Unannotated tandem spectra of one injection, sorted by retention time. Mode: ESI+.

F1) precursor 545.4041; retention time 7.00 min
m/e;Relative
545.403;100.00
337.101;29.15
543.388;8.81
233.072;6.16
543.343;5.49
265.253;5.25
338.091;4.48
337.041;4.00
209.117;3.90
133.088;3.71

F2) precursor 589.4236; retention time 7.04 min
m/e;Relative
589.425;100.00
409.344;14.39
409.296;5.44
429.370;3.78
277.170;3.09
293.198;2.84
295.216;2.81
430.259;2.81
337.116;2.77
177.112;2.74

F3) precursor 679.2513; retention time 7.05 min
m/e;Relative
365.136;100.00
337.105;40.82
677.479;26.22
366.143;22.24
338.107;7.84
367.142;7.28

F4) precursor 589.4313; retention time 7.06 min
m/e;Relative
589.425;100.00
409.342;10.52
277.217;4.81
366.133;3.17
587.285;2.97
173.081;2.81
277.186;2.81
233.231;2.54
430.235;2.34
222.141;2.24

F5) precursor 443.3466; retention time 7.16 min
m/e;Relative
443.344;100.00
427.346;25.95
389.177;24.74
411.355;18.71
109.092;18.51
237.204;16.30
333.078;16.30
233.057;14.09
316.064;14.09
225.131;13.68

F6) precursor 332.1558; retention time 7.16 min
m/e;Relative
313.272;100.00
239.240;73.44
149.064;65.62
95.086;45.58
257.234;27.61
150.064;27.08
233.085;20.06
273.067;17.19
312.315;17.19
272.214;16.93

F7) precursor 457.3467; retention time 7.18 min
m/e;Relative
457.351;100.00
245.146;16.39
455.337;13.06
299.258;10.74
107.089;8.97
209.129;8.75
220.189;8.75
165.148;8.31
261.170;8.09
189.173;7.86

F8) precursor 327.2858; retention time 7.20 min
m/e;Relative
325.200;100.00
325.267;12.01
95.085;5.04
211.174;4.85
121.101;4.73
311.214;4.54
179.147;4.48
309.275;4.48

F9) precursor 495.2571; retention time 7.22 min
m/e;Relative
495.258;100.00
493.342;16.00
439.195;15.09
440.196;5.78
327.055;3.61
480.421;3.21
493.247;3.21
365.132;3.17
225.121;2.97
270.998;2.93

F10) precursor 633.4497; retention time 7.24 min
m/e;Relative
633.455;100.00
631.416;10.66
337.102;4.43
473.344;1.96
113.137;1.84
277.120;1.84
307.279;1.84
630.499;1.84
201.114;1.80
117.076;1.66

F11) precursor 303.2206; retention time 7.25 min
m/e;Relative
145.084;100.00
107.073;40.43
146.094;20.69
101.062;18.18
301.282;17.24
303.223;14.11
223.198;13.17
265.255;12.23
201.151;11.91
221.157;10.66

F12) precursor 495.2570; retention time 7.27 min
m/e;Relative
495.255;100.00
493.327;15.98
439.189;14.65
393.201;3.85
440.203;3.52
207.056;3.47
383.132;3.26
477.256;3.05
113.094;2.97
317.162;2.93

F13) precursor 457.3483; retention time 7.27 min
m/e;Relative
455.352;100.00
457.346;46.26
440.357;12.52
439.354;9.59
191.177;8.86
437.336;7.64
422.352;6.99
421.329;6.59
423.354;6.59
371.184;5.94

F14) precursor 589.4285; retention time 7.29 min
m/e;Relative
589.427;100.00
411.357;17.66
587.311;13.06
587.264;12.21
395.190;7.98
233.073;5.67
531.237;5.57
261.111;4.76
551.335;4.66
388.327;4.61

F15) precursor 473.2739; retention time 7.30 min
m/e;Relative
343.138;100.00
315.141;85.01
471.326;76.86
471.370;64.16
287.084;63.53
203.016;60.25
113.020;52.78
412.334;47.56
471.262;45.92
261.109;37.79

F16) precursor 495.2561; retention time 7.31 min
m/e;Relative
495.254;100.00
441.210;41.92
365.196;24.33
479.391;21.58
89.065;15.45
439.198;14.48
493.313;13.50
493.343;12.88
393.190;10.13
283.175;8.26

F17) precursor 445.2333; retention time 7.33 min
m/e;Relative
443.343;100.00
179.065;25.30
233.123;24.34
167.051;18.43
426.313;17.97
231.035;17.72
197.092;17.26
249.172;17.26
428.315;17.02
189.130;16.31

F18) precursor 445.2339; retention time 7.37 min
m/e;Relative
443.337;100.00
445.230;91.50
217.135;18.63
443.272;18.23
259.024;17.94
443.224;16.03
411.347;14.53
189.120;12.60
333.118;12.33
427.346;12.19

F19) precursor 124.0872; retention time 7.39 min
m/e;Relative
124.090;100.00
123.110;16.10
123.094;12.15

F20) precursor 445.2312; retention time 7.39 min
m/e;Relative
443.335;100.00
445.234;95.85
425.348;25.46
315.100;22.57
259.034;16.77
109.106;13.87
443.236;13.66
163.147;13.45
369.190;13.45
176.148;13.24

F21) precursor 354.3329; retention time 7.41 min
m/e;Relative
95.087;100.00
319.303;96.29
119.057;82.42
336.319;81.49
331.299;76.86
85.022;71.29
267.205;68.51
212.199;65.72
99.077;62.94
335.302;62.94

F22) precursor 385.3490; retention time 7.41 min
m/e;Relative
383.279;100.00
213.125;36.65
159.111;36.21
299.268;26.76
187.150;26.34
131.041;25.94
109.090;25.52
127.075;25.12
136.119;24.70
383.195;24.28

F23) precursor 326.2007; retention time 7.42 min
m/e;Relative
326.203;100.00
135.113;22.07
121.095;18.24
97.105;14.98
98.115;14.01
123.112;13.25
169.127;10.75
290.287;10.56
186.207;9.98
205.151;9.79

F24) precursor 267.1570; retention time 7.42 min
m/e;Relative
250.140;100.00
251.155;91.65
251.238;86.13
167.995;75.02
233.223;72.26
249.169;66.67
265.136;66.67
251.118;63.91
207.214;48.62
265.090;44.44

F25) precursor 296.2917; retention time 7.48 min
m/e;Relative
296.291;100.00
277.224;27.42
239.212;17.97
171.086;17.26
169.154;16.78
149.125;16.55
135.095;14.42
107.051;14.18
169.126;13.71
95.089;13.48

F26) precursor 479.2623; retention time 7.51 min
m/e;Relative
479.261;100.00
423.198;25.20
215.169;7.14
461.359;6.91
443.328;6.20
477.356;6.12
187.130;5.49
373.291;5.34
360.251;5.10
310.261;4.87

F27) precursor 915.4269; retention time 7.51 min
m/e;Relative
601.313;100.00
602.316;27.20
603.308;13.31
575.291;11.46
601.235;10.67
315.099;10.27
259.035;7.74
499.237;6.65
309.282;6.45
601.171;6.05

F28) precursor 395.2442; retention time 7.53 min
m/e;Relative
395.247;100.00
393.336;36.14
275.274;25.67
199.157;23.31
145.097;22.96
175.155;22.96
227.158;22.63
253.158;22.63
265.095;21.96
313.277;21.61

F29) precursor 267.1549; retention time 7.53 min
m/e;Relative
267.152;100.00
185.131;23.47
251.234;23.05
231.182;22.17

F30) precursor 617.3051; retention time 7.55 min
m/e;Relative
617.306;100.00
315.097;13.82
269.131;12.43
259.031;7.57
389.169;6.34
615.427;5.02
561.228;4.72
615.400;4.66
543.231;4.45
561.246;4.45

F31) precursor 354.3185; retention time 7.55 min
m/e;Relative
331.288;100.00
332.308;100.00
335.231;81.45
109.081;77.34
335.288;70.12
81.073;65.97
303.290;63.92
334.223;60.84
245.208;59.81
225.085;55.66

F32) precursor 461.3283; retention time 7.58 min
m/e;Relative
443.312;100.00
441.377;89.16
445.370;86.23
397.351;48.75
401.314;48.34
199.021;46.24
409.354;41.26
215.148;35.84
211.106;34.59
446.349;33.74

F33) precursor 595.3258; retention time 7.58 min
m/e;Relative
180.988;100.00
293.113;51.03
349.184;41.11
521.251;33.11
465.175;25.10
367.186;17.42
162.969;15.86
237.048;14.64
265.141;14.28
338.106;14.28

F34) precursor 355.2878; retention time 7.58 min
m/e;Relative
353.250;100.00
95.084;92.31
353.281;88.47
115.053;84.63
147.087;78.21
313.140;76.94
332.321;76.94
157.130;75.63
117.057;73.10
331.302;66.68

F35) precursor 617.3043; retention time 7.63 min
m/e;Relative
615.420;100.00
615.334;63.33
315.102;51.49
317.147;27.22
551.324;25.45
409.354;23.66
427.180;22.48
294.132;21.30
599.444;21.30
337.115;20.71

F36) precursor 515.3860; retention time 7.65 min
m/e;Relative
513.333;100.00
239.238;80.61
513.247;47.45
193.123;45.72
185.071;44.02
371.246;42.86
229.122;41.72
454.265;41.72
321.298;40.59
498.935;37.73

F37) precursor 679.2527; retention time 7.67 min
m/e;Relative
365.136;100.00
337.102;46.09
366.136;25.88
338.110;12.57
309.281;10.49
677.478;6.92
363.172;6.79
338.061;5.31
677.437;5.11
177.101;5.04

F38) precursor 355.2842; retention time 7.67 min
m/e;Relative
331.305;100.00
97.105;65.42
331.268;44.23
111.123;38.70
193.154;32.25
93.048;31.80
85.102;30.88
169.114;30.40
135.086;28.12
203.182;27.64

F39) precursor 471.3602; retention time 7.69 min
m/e;Relative
471.366;100.00
233.085;10.31
452.306;10.06
453.352;9.55
469.317;8.71
227.253;7.78
172.142;7.53
195.133;6.76
451.326;6.76
454.356;6.51

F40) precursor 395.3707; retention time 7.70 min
m/e;Relative
132.099;100.00
135.116;55.53
159.115;52.08
173.120;49.29
86.097;46.50
205.150;45.84
380.267;44.45
123.098;40.97
241.167;40.97
377.272;40.97

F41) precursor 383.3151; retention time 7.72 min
m/e;Relative
383.317;100.00
239.226;9.91
125.060;8.36
127.067;7.34
365.190;5.58
340.065;5.43
217.055;5.36
209.027;5.06
157.005;4.99
381.295;4.99

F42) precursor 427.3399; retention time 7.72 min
m/e;Relative
427.343;100.00
425.336;51.17
265.260;17.61
175.156;16.37
217.195;15.67
95.077;15.39
271.175;12.62
109.101;10.68
124.087;10.40
274.882;9.99

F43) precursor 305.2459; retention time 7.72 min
m/e;Relative
145.090;100.00
89.026;79.17
146.095;59.39
127.110;55.22
145.072;50.00
243.067;48.95
169.096;44.78
201.119;44.78
303.157;38.53
271.168;36.45

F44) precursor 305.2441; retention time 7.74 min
m/e;Relative
145.086;100.00
206.109;70.46
234.059;56.18
265.240;45.71
231.172;30.47

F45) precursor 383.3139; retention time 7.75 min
m/e;Relative
383.312;100.00
97.067;47.07
95.088;30.71
381.338;26.46
168.100;24.84
321.313;22.22
163.077;21.24
236.136;20.91
205.163;19.29
339.366;19.29

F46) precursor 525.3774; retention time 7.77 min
m/e;Relative
523.360;100.00
525.370;71.97
267.130;14.22
522.369;12.76
523.270;12.76
435.353;10.32
109.106;9.83
111.066;7.40
225.124;7.11
267.098;6.72

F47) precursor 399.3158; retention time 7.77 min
m/e;Relative
107.088;100.00
115.085;100.00
242.206;95.72
117.077;91.51
245.122;90.11
186.142;84.50
380.352;83.10
217.193;80.22
379.316;80.22
382.295;76.02

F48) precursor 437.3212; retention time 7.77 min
m/e;Relative
437.327;100.00
311.275;15.03
435.311;10.88
312.270;8.42
346.186;8.42
279.227;7.35
183.168;7.14
203.185;6.93
110.104;6.50
191.150;6.18

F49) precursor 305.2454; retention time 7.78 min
m/e;Relative
145.092;100.00
288.259;100.00
303.189;89.66
287.257;87.94
117.021;84.49
145.071;63.78
146.088;60.34
220.092;56.89
299.896;55.17
219.093;31.03

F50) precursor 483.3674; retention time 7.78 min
m/e;Relative
483.368;100.00
481.356;28.12
97.104;10.20
481.294;9.13
481.311;8.72
125.091;8.47
227.125;7.89
189.116;7.24
278.228;6.00
329.295;5.10

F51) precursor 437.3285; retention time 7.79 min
m/e;Relative
435.271;100.00
311.274;88.94
311.255;84.41
435.308;84.41
309.247;77.04
95.088;72.47
262.068;72.47
435.351;71.54
324.282;64.21
233.162;63.29

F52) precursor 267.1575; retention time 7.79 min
m/e;Relative
267.155;100.00
265.253;21.23
248.250;15.76
163.023;12.70
137.136;10.50
167.132;10.50
265.332;2.84

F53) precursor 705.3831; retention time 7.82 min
m/e;Relative
365.141;100.00
705.382;77.34
703.442;15.10
540.449;14.95
703.490;14.95
293.189;14.42
366.132;12.13
261.119;11.59
542.443;11.59
337.107;11.46

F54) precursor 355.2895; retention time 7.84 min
m/e;Relative
355.287;100.00
331.296;55.66
332.310;52.44
149.137;43.14
96.091;33.47
349.286;33.06
257.231;27.83
230.121;22.58
240.091;22.58
326.921;22.58

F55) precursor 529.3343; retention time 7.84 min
m/e;Relative
251.052;100.00
269.068;90.72
325.134;62.94
245.135;40.31
381.192;37.60
195.068;23.79
326.138;21.94
339.304;20.94
252.051;14.82
455.247;14.39

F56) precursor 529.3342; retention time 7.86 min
m/e;Relative
251.056;100.00
269.058;96.00
195.067;55.03
455.258;55.03
325.129;53.42
189.115;51.42
227.128;48.58
509.382;47.39
245.139;44.58
223.065;38.96

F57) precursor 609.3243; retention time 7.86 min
m/e;Relative
609.325;100.00
293.214;29.83
187.145;15.32
365.146;15.32
423.361;15.32
295.231;14.51
473.329;13.71
186.140;13.51
309.208;13.51
553.298;13.11

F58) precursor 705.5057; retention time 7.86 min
m/e;Relative
705.505;100.00
365.133;42.14
540.450;32.47
541.477;32.15
703.498;16.35
703.542;14.20
542.466;13.33
227.131;11.83
543.434;11.61
366.141;11.29

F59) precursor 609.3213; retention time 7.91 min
m/e;Relative
609.328;100.00
606.459;26.95
607.459;25.66
279.183;22.51
125.057;22.25
607.359;21.73
351.075;19.90
265.250;18.32
607.307;17.54
123.080;16.75

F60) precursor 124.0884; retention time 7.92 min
m/e;Relative
124.090;100.00
107.068;9.07

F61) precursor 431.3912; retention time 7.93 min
m/e;Relative
413.370;100.00
429.373;60.01
429.306;53.76
411.378;50.68
429.328;43.99
161.130;41.77
411.350;36.45
429.210;35.55
188.159;32.01
384.371;28.88

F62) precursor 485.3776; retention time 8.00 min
m/e;Relative
485.377;100.00
483.401;6.12
202.151;5.19
311.233;4.97
244.145;3.96
441.177;3.96
317.034;3.89
447.341;3.60
238.191;3.31
464.412;3.24

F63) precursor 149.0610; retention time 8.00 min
m/e;Relative
149.063;100.00
106.016;11.79

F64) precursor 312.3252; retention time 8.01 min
m/e;Relative
149.061;100.00
256.267;69.79
258.268;52.82
310.292;51.87
98.043;50.00
131.090;43.39
228.161;43.39
96.093;38.68
150.159;30.18
310.327;24.52

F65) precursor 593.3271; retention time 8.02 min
m/e;Relative
593.331;100.00
537.272;25.78
591.419;11.38
391.217;8.67
590.433;8.67
437.208;7.20
121.099;6.81
295.207;6.66
291.156;6.19
574.387;6.19

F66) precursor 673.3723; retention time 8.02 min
m/e;Relative
673.368;100.00
407.205;30.52
671.464;13.62
499.228;10.94
408.228;9.59
362.233;7.20
363.198;7.01
670.961;6.91
323.148;6.81
308.081;6.52

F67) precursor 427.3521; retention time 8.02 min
m/e;Relative
427.351;100.00
409.352;21.22
425.372;19.81
187.140;17.48
425.340;17.48
410.361;16.32
190.175;16.09
341.245;15.38
159.117;14.92
269.231;14.69

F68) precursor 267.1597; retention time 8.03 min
m/e;Relative
126.098;100.00
250.154;74.59
249.193;42.36
143.963;30.50

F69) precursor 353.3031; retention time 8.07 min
m/e;Relative
279.229;100.00
353.301;84.57
222.045;76.56
349.300;59.28
95.085;41.97
97.071;37.04
85.083;35.18
331.238;32.71
291.202;30.25
147.087;29.00

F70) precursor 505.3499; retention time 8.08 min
m/e;Relative
505.348;100.00
503.360;21.98
181.036;19.40
162.134;16.16
182.035;16.16
155.069;15.31
210.129;14.66
169.132;13.37
462.270;13.37
199.133;10.56

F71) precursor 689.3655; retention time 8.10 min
m/e;Relative
689.358;100.00
479.268;19.97
117.092;17.29
497.277;13.20
686.903;12.84
175.128;11.85
169.008;11.71
197.015;10.72
447.289;8.82
423.196;8.26

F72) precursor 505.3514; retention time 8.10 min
m/e;Relative
505.350;100.00
503.356;14.20
351.272;8.33
463.357;7.48
101.058;6.91
197.113;6.43
481.359;6.43
394.281;5.87
225.150;5.20
277.071;5.11

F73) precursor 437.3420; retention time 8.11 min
m/e;Relative
437.343;100.00
419.350;10.30
239.137;7.78
305.213;7.56
269.228;7.35
233.184;6.83
311.233;6.83
401.362;6.41
435.337;6.30
184.136;5.99

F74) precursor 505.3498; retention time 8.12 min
m/e;Relative
505.350;100.00
233.108;4.36
503.405;4.30
481.330;3.82
503.296;3.52
353.334;3.22
293.172;3.11
187.148;3.04
503.358;3.04
173.140;2.63

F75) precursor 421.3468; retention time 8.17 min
m/e;Relative
421.348;100.00
180.975;29.42
159.122;28.49
191.182;26.32
215.179;26.32
243.214;23.22
311.134;23.22
192.179;22.29
351.287;21.36
191.138;20.43

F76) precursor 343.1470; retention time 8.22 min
m/e;Relative
163.076;100.00
105.035;22.94
107.087;11.72
326.311;11.39
163.027;10.39
341.278;9.57
325.302;7.76
237.189;6.93
109.096;6.60
341.251;6.11

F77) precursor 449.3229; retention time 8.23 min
m/e;Relative
449.317;100.00
447.338;10.50
347.264;7.10
447.402;6.79
195.111;6.68
409.260;6.68
385.296;6.26
355.160;6.15
431.272;6.15
189.167;5.94

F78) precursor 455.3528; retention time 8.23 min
m/e;Relative
453.333;100.00
217.155;29.24
95.091;26.48
93.076;26.08
405.189;24.90
95.060;24.11
163.153;23.71
353.947;23.71
452.334;23.71
163.074;23.32

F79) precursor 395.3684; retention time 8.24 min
m/e;Relative
377.352;100.00
178.168;90.29
162.134;89.01
189.162;78.07
393.313;76.87
215.175;75.64
161.144;74.40
130.085;73.21
109.103;64.65
297.198;64.65

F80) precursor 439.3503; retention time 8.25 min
m/e;Relative
439.355;100.00
173.131;5.54
437.336;5.38
205.159;5.11
135.056;4.94
233.155;4.94
287.231;4.29
156.147;4.07
420.391;4.02
153.085;3.48

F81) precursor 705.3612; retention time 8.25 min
m/e;Relative
117.092;100.00
703.538;71.96
703.487;64.02
702.520;60.74
476.225;58.43
361.164;54.23
291.210;48.13
703.350;46.29
649.315;40.67
361.125;38.34

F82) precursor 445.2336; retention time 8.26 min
m/e;Relative
443.289;100.00
445.228;68.95
179.069;43.77
443.229;30.81
427.365;22.01
249.266;20.53
207.210;20.04
213.158;17.36
287.195;17.11
223.147;15.65

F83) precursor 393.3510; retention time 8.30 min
m/e;Relative
253.196;100.00
139.150;47.24
185.128;39.90
231.218;39.44
295.216;34.38
202.170;33.48
310.197;32.10
107.092;30.73
95.093;30.27
391.293;28.43

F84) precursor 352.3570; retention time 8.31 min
m/e;Relative
352.359;100.00
88.110;14.89
183.196;9.00
191.138;8.85
221.090;8.85
120.091;8.70
163.135;8.11
241.245;7.67
299.265;7.08
215.132;6.63

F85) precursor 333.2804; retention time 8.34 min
m/e;Relative
333.281;100.00
331.212;28.61
149.061;9.25
149.037;8.82

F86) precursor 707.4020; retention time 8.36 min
m/e;Relative
707.405;100.00
117.094;48.93
175.128;30.91
337.094;27.20
101.060;22.67
367.266;22.19
233.176;17.90
115.076;15.52
99.082;15.16
293.059;11.22

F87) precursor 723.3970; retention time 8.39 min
m/e;Relative
337.101;100.00
447.296;64.02
145.108;38.07
721.427;36.34
720.482;33.23
721.386;31.15
425.011;27.34
563.398;27.00
311.167;26.30
281.202;24.58

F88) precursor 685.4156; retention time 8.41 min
m/e;Relative
297.024;100.00
315.038;54.79
427.159;46.41
613.350;40.75
371.096;26.59
313.014;21.31
225.037;18.23
483.216;17.24
249.003;16.93
267.002;16.43

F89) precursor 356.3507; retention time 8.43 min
m/e;Relative
356.348;100.00
338.321;12.54
261.252;10.40
100.077;9.33
143.078;8.26
316.184;8.00
121.108;7.07
167.162;6.67
338.274;6.67
354.264;6.67

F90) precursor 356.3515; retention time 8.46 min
m/e;Relative
125.133;100.00
229.135;79.71
191.188;71.03
339.341;65.23
300.144;63.79
101.071;49.28
217.204;47.82
354.340;34.77

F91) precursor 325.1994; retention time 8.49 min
m/e;Relative
325.202;100.00
117.099;7.64
323.328;7.23
173.102;6.07
145.082;5.13
323.175;4.92
213.169;4.40

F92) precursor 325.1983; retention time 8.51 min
m/e;Relative
325.203;100.00
307.166;15.22
169.083;12.50
186.188;10.33
119.086;9.60
113.086;7.24
229.101;6.16
137.131;3.26
322.245;2.35

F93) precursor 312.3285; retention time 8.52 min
m/e;Relative
312.328;100.00
149.056;16.92
310.279;14.90
215.171;9.59
276.193;9.09
254.106;7.32
169.097;5.30

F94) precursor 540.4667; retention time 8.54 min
m/e;Relative
187.150;100.00
282.279;84.69
513.604;72.93
523.428;68.23
514.337;64.71
156.104;60.01
522.449;60.01
138.092;57.62
157.082;57.62
242.167;57.62

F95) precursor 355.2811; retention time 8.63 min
m/e;Relative
355.282;100.00
317.306;23.88
121.097;21.79
139.145;19.40
217.101;18.81
191.178;18.51
353.314;18.51
197.117;17.31
309.310;16.13
119.091;15.82

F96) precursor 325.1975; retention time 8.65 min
m/e;Relative
325.198;100.00
151.097;7.47
172.168;7.22
97.106;6.98
143.110;6.60
114.096;6.48
116.096;6.23
273.181;6.10
93.910;5.23
153.158;4.61

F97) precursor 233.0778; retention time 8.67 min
m/e;Relative
233.076;100.00
189.160;10.82

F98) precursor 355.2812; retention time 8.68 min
m/e;Relative
355.277;100.00
353.280;23.21
353.357;18.27
318.341;11.36
353.241;11.36
313.303;11.11
229.155;10.13
177.160;8.64
297.170;8.39
255.207;7.90

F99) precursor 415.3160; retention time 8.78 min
m/e;Relative
415.317;100.00
413.323;41.58
413.370;35.86
328.315;18.20
133.099;16.58
233.131;16.31
314.244;15.22
396.321;15.22
395.286;14.94
299.251;14.14

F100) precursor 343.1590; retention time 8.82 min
m/e;Relative
163.077;100.00
105.036;26.83
164.079;19.27
198.032;18.23
263.239;17.97
341.290;13.54
213.171;11.46
341.356;11.20
285.241;10.16
323.182;9.64

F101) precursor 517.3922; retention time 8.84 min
m/e;Relative
517.396;100.00
234.124;35.11
233.108;30.05
321.280;18.95
125.033;18.69
235.131;16.16
217.113;15.66
515.299;14.14
236.128;13.89
352.810;13.89

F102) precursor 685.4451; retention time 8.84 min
m/e;Relative
685.437;100.00
683.517;13.10
411.360;11.05
97.104;10.14
208.142;10.14
215.141;10.02
251.187;9.23
263.190;9.23
117.088;9.00
179.095;7.75

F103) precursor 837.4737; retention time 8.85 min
m/e;Relative
579.277;100.00
349.227;93.51
267.186;90.79
117.092;83.32
585.255;83.32
835.522;75.02
299.931;71.32
313.177;71.32
99.074;68.53
409.162;67.62

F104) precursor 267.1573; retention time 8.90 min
m/e;Relative
249.155;100.00
111.124;93.77
231.198;84.39
223.143;43.77

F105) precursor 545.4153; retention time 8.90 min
m/e;Relative
545.418;100.00
261.143;44.29
117.096;11.83
309.248;10.04
488.354;7.98
133.106;7.84
262.144;7.70
543.474;7.70
180.144;7.29
243.177;7.29

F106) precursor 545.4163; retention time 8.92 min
m/e;Relative
545.410;100.00
261.142;91.80
447.258;26.95
489.443;23.83
261.110;23.05
197.153;22.27
521.913;21.88
489.093;20.70
147.114;20.31
135.116;18.75

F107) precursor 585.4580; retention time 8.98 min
m/e;Relative
411.363;100.00
412.332;25.88
583.464;24.06
397.349;23.45
397.319;20.12
295.180;17.09
398.336;16.94
301.125;13.01
411.255;13.01
159.117;11.19

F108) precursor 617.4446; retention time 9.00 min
m/e;Relative
617.439;100.00
615.438;25.05
321.269;22.19
119.089;18.37
117.087;16.47
339.276;15.99
159.120;14.79
332.159;14.32
157.112;14.09
335.186;13.37

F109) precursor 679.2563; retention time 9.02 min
m/e;Relative
365.133;100.00
337.105;60.16
365.096;37.28
366.129;31.15
338.103;22.88
159.096;21.19
677.459;20.56
676.497;18.86
376.974;17.59
499.365;17.59

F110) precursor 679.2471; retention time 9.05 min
m/e;Relative
365.135;100.00
337.107;42.36
677.470;24.26
365.094;14.18
366.143;10.54
366.078;8.77
376.241;8.30
267.111;7.75
259.201;6.81
395.250;6.71

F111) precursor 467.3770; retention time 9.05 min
m/e;Relative
124.084;100.00
213.128;62.40
185.131;57.58
174.108;39.18
329.145;39.18
249.185;38.39
251.035;38.39
369.151;36.79
165.098;36.00
465.361;35.19

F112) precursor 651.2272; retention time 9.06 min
m/e;Relative
337.104;100.00
338.112;27.25
264.267;8.00
249.160;7.50
337.181;7.50
649.488;6.75
256.149;6.17
649.464;6.08
211.210;6.00
633.643;5.83

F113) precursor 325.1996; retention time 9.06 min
m/e;Relative
325.197;100.00
323.192;7.26
110.049;7.14
255.242;5.97
167.104;4.68
156.993;4.33
308.196;4.21
267.171;3.63

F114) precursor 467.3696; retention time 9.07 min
m/e;Relative
467.373;100.00
124.089;23.25
465.334;16.05
182.125;15.58
465.361;15.58
187.116;15.11
187.152;14.42
379.299;14.18
393.308;14.18
113.065;12.32

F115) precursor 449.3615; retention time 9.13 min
m/e;Relative
449.362;100.00
149.128;31.08
447.360;24.78
360.022;23.43
188.090;21.62
139.111;21.17
156.990;21.17
252.092;21.17
268.255;20.72
338.258;19.82

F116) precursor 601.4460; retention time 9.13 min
m/e;Relative
411.364;100.00
412.367;34.50
601.449;30.81
317.176;25.68
411.295;10.22
411.253;5.00

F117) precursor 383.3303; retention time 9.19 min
m/e;Relative
383.330;100.00
95.081;11.89
365.268;9.64
111.119;8.59
228.186;8.45
283.229;8.19
135.121;7.14
247.247;7.00
276.275;6.74
125.127;6.60

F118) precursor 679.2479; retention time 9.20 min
m/e;Relative
365.133;100.00
337.107;61.96
338.113;16.30
366.133;12.50
337.057;11.72
365.078;10.60
228.205;10.27
255.230;8.70
124.079;8.59
643.421;7.59

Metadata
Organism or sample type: Homo sapiens
Acquired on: maXis
This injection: extract: 80% methanol; method: reverse phase C18, positive ESI, maXis II; treatment: decomposition of donor body outdoors; material: skin swab; clinical group: deceased
Data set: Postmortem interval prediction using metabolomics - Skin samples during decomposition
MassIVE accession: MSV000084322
